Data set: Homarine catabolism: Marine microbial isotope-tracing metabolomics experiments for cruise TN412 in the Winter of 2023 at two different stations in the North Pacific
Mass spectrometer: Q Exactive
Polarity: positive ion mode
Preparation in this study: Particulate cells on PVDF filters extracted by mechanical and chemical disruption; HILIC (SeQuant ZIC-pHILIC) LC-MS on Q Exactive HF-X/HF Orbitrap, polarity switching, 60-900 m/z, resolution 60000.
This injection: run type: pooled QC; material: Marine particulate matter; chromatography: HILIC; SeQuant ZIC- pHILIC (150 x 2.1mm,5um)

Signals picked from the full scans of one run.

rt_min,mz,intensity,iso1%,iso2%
9.91,355.935,3.9e4,-,-
9.92,154.072,1.9e5,-,-
9.92,416.178,1.0e5,27,-
9.92,120.066,4.4e4,-,-
9.92,187.108,2.8e4,-,-
9.92,492.324,2.6e4,-,-
9.94,146.081,1.0e5,-,-
9.94,227.981,8.2e4,-,-
9.94,313.997,3.7e4,-,-
9.94,188.140,3.2e4,-,-
9.94,60.058,3.0e4,-,-
9.94,153.074,2.6e4,-,-
9.94,131.118,2.6e4,-,-
9.95,144.102,1.7e5,-,-
9.95,179.074,7.5e4,-,-
9.95,157.097,5.0e4,-,-
9.95,166.050,2.7e4,-,-
9.95,156.845,2.6e4,-,-
9.97,124.898,1.5e5,-,-
9.97,126.896,1.5e5,-,-
9.97,186.954,6.6e4,-,-
9.97,140.871,5.5e4,-,-
9.97,142.052,2.6e4,-,-
9.97,83.015,2.5e4,-,-
9.99,337.983,5.5e4,-,-
9.99,177.058,3.5e4,-,-
9.99,167.155,3.0e4,-,-
10.00,109.082,9.5e4,-,-
10.00,191.111,5.4e4,-,-
10.00,151.097,3.2e4,-,-
10.02,272.970,2.3e5,-,-
10.02,341.104,9.6e4,-,-
10.02,335.986,6.4e4,-,-
10.02,261.121,4.1e4,-,-
10.02,315.159,2.8e4,-,-
10.02,303.155,2.7e4,-,-
10.02,175.108,2.6e4,-,-
10.02,112.421,2.5e4,-,-
10.03,182.094,1.4e5,-,-
10.03,152.074,8.3e4,-,-
10.03,399.109,7.9e4,-,-
10.03,438.160,6.3e4,-,-
10.03,159.031,3.7e4,-,-
10.03,112.051,3.3e4,-,-
10.03,445.166,3.3e4,-,-
10.03,337.971,3.1e4,-,-
10.05,161.063,1.8e5,-,-
10.05,146.980,1.5e5,-,-
10.05,124.044,6.0e4,-,-
10.05,165.068,5.4e4,-,-
10.05,141.114,2.9e4,-,-
10.05,382.130,2.6e4,-,-
10.06,235.081,6.3e4,-,-
10.06,144.928,6.0e4,-,-
10.06,167.090,3.6e4,-,-
10.06,193.095,3.1e4,-,-
10.06,423.183,2.9e4,-,-
10.06,246.134,2.6e4,-,-
10.08,312.041,1.7e5,-,-
10.08,128.954,1.1e5,-,-
10.08,257.153,6.8e4,-,-
10.08,89.108,4.6e4,-,-
10.08,368.098,3.8e4,-,-
10.09,72.082,1.4e5,-,-
10.09,275.091,8.5e4,-,-
10.09,60.045,7.3e4,-,-
10.09,294.952,5.8e4,-,-
10.09,357.099,3.9e4,-,-
10.09,143.040,2.9e4,-,-
10.09,357.015,2.7e4,-,-
10.09,224.128,2.7e4,-,-
10.09,98.061,2.5e4,-,-
10.11,99.056,9.3e4,-,-
10.11,122.007,8.1e4,-,-
10.11,288.944,4.4e4,-,-
10.11,172.133,4.2e4,-,-
10.11,195.123,3.7e4,-,-
10.13,293.064,8.2e4,-,-
10.13,166.065,6.9e4,-,-
10.13,354.099,6.6e4,-,-
10.13,272.134,5.6e4,-,-
10.13,274.057,5.4e4,-,-
10.13,120.973,5.3e4,-,-
10.13,181.031,4.0e4,-,-
10.13,187.144,3.5e4,-,-
10.13,87.056,3.3e4,-,-
10.13,488.178,3.1e4,-,-
10.13,128.071,2.6e4,-,-
10.14,141.051,2.1e5,-,-
10.14,97.992,1.8e5,-,-
10.14,133.099,1.7e5,-,-
10.14,139.018,1.7e5,-,-
10.14,286.120,5.9e4,-,-
10.14,245.186,4.4e4,-,-
10.14,144.079,3.7e4,-,-
10.14,338.056,3.6e4,-,-
10.14,101.071,2.9e4,-,-
10.14,236.113,2.8e4,-,-
10.14,252.048,2.8e4,-,-
10.14,88.051,2.6e4,-,-
10.16,73.077,5.5e4,-,-
10.16,62.983,4.7e4,-,-
10.16,186.944,4.0e4,-,-
10.16,122.097,3.1e4,-,-
10.17,60.058,3.6e4,-,-
10.17,84.012,3.5e4,-,-
10.19,82.014,1.3e5,-,-
10.19,100.025,7.9e4,-,-
10.19,138.974,4.9e4,-,-
10.19,255.108,4.4e4,-,-
10.19,238.111,3.5e4,-,-
10.19,142.052,2.9e4,-,-
10.19,304.248,2.7e4,-,-
10.19,87.064,2.4e4,-,-
10.20,75.056,1.4e5,-,-
10.20,176.092,5.8e4,-,-
10.20,87.092,5.8e4,-,-
10.20,67.055,4.8e4,-,-
10.20,189.124,3.7e4,-,-
10.20,129.077,2.6e4,-,-
10.22,136.076,9.1e4,-,-
10.22,151.042,8.5e4,-,-
10.22,136.051,8.2e4,-,-
10.22,74.061,7.6e4,-,-
10.22,310.926,3.4e4,-,-
10.23,203.053,1.3e5,-,-
10.23,81.045,9.0e4,-,-
10.23,95.050,8.9e4,-,-
10.23,82.538,3.3e4,-,-
10.23,127.050,3.1e4,-,-
10.23,215.050,2.8e4,-,-
10.23,112.421,2.6e4,-,-
10.25,100.040,7.6e4,-,-
10.25,60.058,3.9e4,-,-
10.25,89.035,3.1e4,-,-
10.25,147.044,2.8e4,-,-
10.25,164.137,2.8e4,-,-
10.25,97.077,2.4e4,-,-
10.26,165.055,7.3e4,-,-
10.26,96.922,4.5e4,-,-
10.26,112.175,3.0e4,-,-
10.26,181.109,2.4e4,-,-
10.28,80.949,8.5e4,-,-
10.28,82.946,3.6e4,-,-
10.28,245.096,3.3e4,-,-
10.30,148.043,6.4e4,-,-
10.30,292.023,3.4e4,-,-
10.30,355.369,2.5e4,-,-
10.31,176.128,7.9e4,-,-
10.31,63.027,7.1e4,-,-
10.31,188.092,6.4e4,-,-
10.31,256.082,3.0e4,-,-
10.31,138.057,2.5e4,-,-
10.33,136.076,9.2e4,-,-
10.33,166.098,2.6e4,-,-
10.33,492.325,2.4e4,-,-
10.34,157.939,3.8e4,-,-
10.36,718.023,5.7e4,-,-
10.36,292.036,5.6e4,-,-
10.36,200.981,4.8e4,-,-
10.36,109.102,3.4e4,-,-
10.36,198.011,3.3e4,-,-
10.37,96.081,7.2e4,-,-
10.37,233.125,6.2e4,-,-
10.37,166.046,5.3e4,-,-
10.37,198.965,4.4e4,-,-
10.37,123.045,4.1e4,-,-
10.37,227.173,3.4e4,-,-
10.37,153.139,3.2e4,-,-
10.37,112.421,3.2e4,-,-
10.37,195.088,3.0e4,-,-
10.37,111.117,2.5e4,-,-
10.39,112.062,7.1e4,-,-
10.39,138.057,6.4e4,-,-
10.39,114.055,3.7e4,-,-
10.39,228.232,3.7e4,-,-
10.39,60.058,3.7e4,-,-
10.39,203.044,3.5e4,-,-
10.39,118.123,3.3e4,-,-
10.39,123.056,3.2e4,-,-
10.39,97.040,3.0e4,-,-
10.39,266.007,2.6e4,-,-
10.39,260.113,2.4e4,-,-
10.40,86.097,1.3e5,-,-
10.40,60.065,1.2e5,-,-
10.40,128.057,7.6e4,-,-
10.40,96.045,4.5e4,-,-
10.40,200.963,2.9e4,-,-
10.40,245.150,2.6e4,-,-
10.42,168.052,8.4e4,-,-
10.42,206.139,7.1e4,-,-
10.42,112.051,4.2e4,-,-
10.43,63.027,2.0e5,-,-
10.43,168.109,7.7e4,-,-
10.43,223.064,6.3e4,-,-
10.43,219.048,3.8e4,-,-
10.43,135.455,3.8e4,-,-
10.43,166.109,3.7e4,-,-
10.43,120.024,3.5e4,-,-
10.43,73.029,3.3e4,-,-
10.43,250.129,3.1e4,-,-
10.43,722.018,2.9e4,-,-
10.43,61.011,2.5e4,-,-
10.43,97.017,2.5e4,-,-
10.45,178.123,9.8e4,-,-
10.45,213.094,9.6e4,-,-
10.45,168.103,6.1e4,-,-
10.45,138.057,5.8e4,-,-
10.45,134.641,5.0e4,-,-
10.45,166.103,4.1e4,-,-
10.45,149.083,3.9e4,-,-
10.45,169.122,2.5e4,-,-
10.46,161.092,6.9e4,-,-
10.46,236.113,3.7e4,-,-
10.46,117.103,3.6e4,-,-
10.48,163.116,1.8e5,-,-
10.48,271.129,1.7e5,-,-
10.48,163.093,1.3e5,-,-
10.48,167.106,1.2e5,-,-
10.48,144.066,3.5e4,-,-
10.49,160.133,1.7e5,-,-
10.49,151.083,8.8e4,-,-
10.49,191.074,8.4e4,-,-
10.49,174.113,7.4e4,-,-
10.49,270.148,6.6e4,-,-
10.49,164.096,3.5e4,-,-
10.51,131.070,3.5e4,-,-
10.53,130.063,4.5e4,-,-
10.53,245.096,3.5e4,-,-
10.53,103.087,3.1e4,-,-
10.53,163.110,2.9e4,-,-
10.54,193.090,8.6e4,-,-
10.54,159.031,3.7e4,-,-
10.54,60.058,3.7e4,-,-
10.54,182.060,3.1e4,-,-
10.54,199.181,3.0e4,-,-
10.54,133.061,2.7e4,-,-
10.54,186.186,2.4e4,-,-
10.56,163.076,2.8e4,-,-
10.57,146.058,1.0e5,-,-
10.57,182.094,4.4e4,-,-
10.57,233.112,3.7e4,-,-
10.57,150.027,2.8e4,-,-
10.57,163.039,2.6e4,-,-
10.57,185.129,2.4e4,-,-
10.59,99.056,7.4e4,-,-
10.59,237.146,7.4e4,-,-
10.59,148.097,6.4e4,-,-
10.59,155.107,3.0e4,-,-
10.59,606.062,2.5e4,-,-
10.63,216.095,5.5e4,-,-
10.65,112.421,3.1e4,-,-
10.65,164.137,2.6e4,-,-
10.65,195.088,2.5e4,-,-
10.66,256.166,2.5e4,-,-
10.68,157.026,5.8e4,-,-
10.68,242.223,3.6e4,-,-
10.70,114.128,4.9e4,-,-
10.71,173.092,3.1e4,-,-
10.71,101.072,2.6e4,-,-
10.73,189.076,1.2e5,-,-
10.73,67.042,3.4e4,-,-
10.73,330.138,3.0e4,-,-
10.73,236.113,2.9e4,-,-
10.73,236.074,2.5e4,-,-
10.74,175.108,2.8e4,-,-
10.76,151.043,5.3e4,-,-
10.76,165.058,4.6e4,-,-
10.76,115.095,3.4e4,-,-
10.76,155.107,2.9e4,-,-
10.77,95.050,6.1e4,-,-
10.77,183.087,5.8e4,-,-
10.77,251.059,3.5e4,-,-
10.77,171.138,2.5e4,-,-
10.79,96.089,2.2e5,-,-
10.79,223.064,1.3e5,-,-
10.79,204.054,5.9e4,-,-
10.79,82.066,2.5e4,-,-
10.79,122.097,2.4e4,-,-
10.80,195.077,7.3e4,-,-
10.80,112.175,3.6e4,-,-
10.80,189.123,2.7e4,-,-
10.80,112.051,2.4e4,-,-
10.82,86.097,1.5e5,-,-
10.82,203.097,1.1e5,-,-
10.82,202.094,3.4e4,-,-
10.84,255.108,6.5e4,-,-
10.84,97.029,2.4e4,-,-
10.85,272.134,1.3e5,-,-
10.85,125.108,2.7e4,-,-
10.85,164.960,2.4e4,-,-
10.87,166.053,1.1e5,-,-
10.87,149.063,1.1e5,-,-
10.87,266.160,6.0e4,-,-
10.87,142.061,2.6e4,-,-
10.88,159.077,1.5e5,-,-
10.88,265.177,4.7e4,-,-
10.88,236.113,2.9e4,-,-
10.90,87.045,3.8e4,-,-
10.91,176.092,7.8e4,-,-
10.91,666.055,2.4e4,-,-
10.98,199.181,2.5e4,-,-
10.99,80.050,8.5e4,-,-
10.99,97.089,5.3e4,-,-
10.99,112.062,4.9e4,-,-
10.99,210.076,3.7e4,-,-
10.99,96.045,3.4e4,-,-
10.99,97.077,3.0e4,-,-
10.99,116.017,2.6e4,-,-
10.99,190.144,2.6e4,-,-
11.01,90.056,1.5e5,-,-
11.01,195.123,2.5e4,-,-
11.02,114.119,8.8e4,-,-
11.02,289.140,7.3e4,-,-
11.02,158.118,3.2e4,-,-
11.04,871.580,2.7e4,-,-
11.06,156.033,8.2e4,-,-
11.06,716.027,5.4e4,-,-
11.06,168.961,3.4e4,-,-
11.06,245.096,2.6e4,-,-
11.07,204.123,3.9e4,-,-
11.07,234.041,3.0e4,-,-
11.07,261.145,3.0e4,-,-
11.07,469.560,3.0e4,-,-
11.09,873.574,3.5e4,-,-
11.09,259.129,2.8e4,-,-
11.09,228.233,2.8e4,-,-
11.09,390.054,2.8e4,-,-
11.10,710.570,4.1e4,-,-
11.10,105.045,3.5e4,-,-
11.10,159.031,3.3e4,-,-
11.12,98.985,8.2e4,-,-
11.12,558.052,7.6e4,-,-
11.12,819.073,4.9e4,-,-
11.12,874.572,4.3e4,-,-
11.12,82.538,2.7e4,-,-
11.13,134.081,6.0e4,-,-
11.13,240.143,2.8e4,-,-
11.15,101.108,6.4e4,-,-
11.15,502.052,5.0e4,-,-
11.15,189.123,4.0e4,-,-
11.16,609.058,2.3e5,-,-
11.16,472.556,9.9e4,-,-
11.16,162.076,8.9e4,-,-
11.16,168.096,5.9e4,-,-
11.16,526.558,5.5e4,-,-
11.16,172.991,3.3e4,-,-
11.16,742.564,2.9e4,-,-
11.18,192.123,1.1e5,-,-
11.18,708.074,1.1e5,-,-
11.18,366.549,1.1e5,-,-
11.18,713.567,1.0e5,-,-
11.18,552.560,9.1e4,-,-
11.18,167.087,7.1e4,-,-
11.18,416.557,6.7e4,-,-
11.18,394.049,6.3e4,-,-
11.18,716.563,5.7e4,-,-
11.18,164.077,5.1e4,-,-
11.18,580.559,4.7e4,-,-
11.18,122.085,3.9e4,-,-
11.18,94.546,3.2e4,-,-
11.18,496.062,2.4e4,-,-
11.20,871.079,1.5e5,-,-
11.20,341.045,9.6e4,-,-
11.20,878.068,7.8e4,-,-
11.20,168.096,7.6e4,-,-
11.20,167.093,5.9e4,-,-
11.20,737.572,4.7e4,-,-
11.20,90.061,3.6e4,-,-
11.20,116.071,2.4e4,-,-
11.21,447.052,2.0e5,-,-
11.21,553.558,1.2e5,-,-
11.21,664.059,1.1e5,-,-
11.21,344.042,1.1e5,-,-
11.21,104.074,1.1e5,-,-
11.21,712.568,9.7e4,-,-
11.21,151.083,9.5e4,-,-
11.21,232.044,5.9e4,-,-
11.21,654.073,5.9e4,-,-
11.21,601.070,5.5e4,-,-
11.21,548.067,5.2e4,-,-
11.21,666.055,5.1e4,-,-
11.21,736.573,2.7e4,-,-
11.23,656.070,1.7e5,-,-
11.23,876.072,1.7e5,-,-
11.23,417.555,1.6e5,-,-
11.23,420.551,1.5e5,-,-
11.23,289.041,1.1e5,-,-
11.23,471.557,1.0e5,-,-
11.23,611.055,7.8e4,-,-
11.23,452.045,7.5e4,-,-
11.23,254.149,7.3e4,-,-
11.23,578.561,4.8e4,-,-
11.23,869.081,4.7e4,-,-
11.23,524.561,4.6e4,-,-
11.23,613.052,3.2e4,-,-
11.23,215.088,3.1e4,-,-
11.23,793.571,2.5e4,-,-
11.24,505.048,1.4e5,-,-
11.24,392.052,1.3e5,-,-
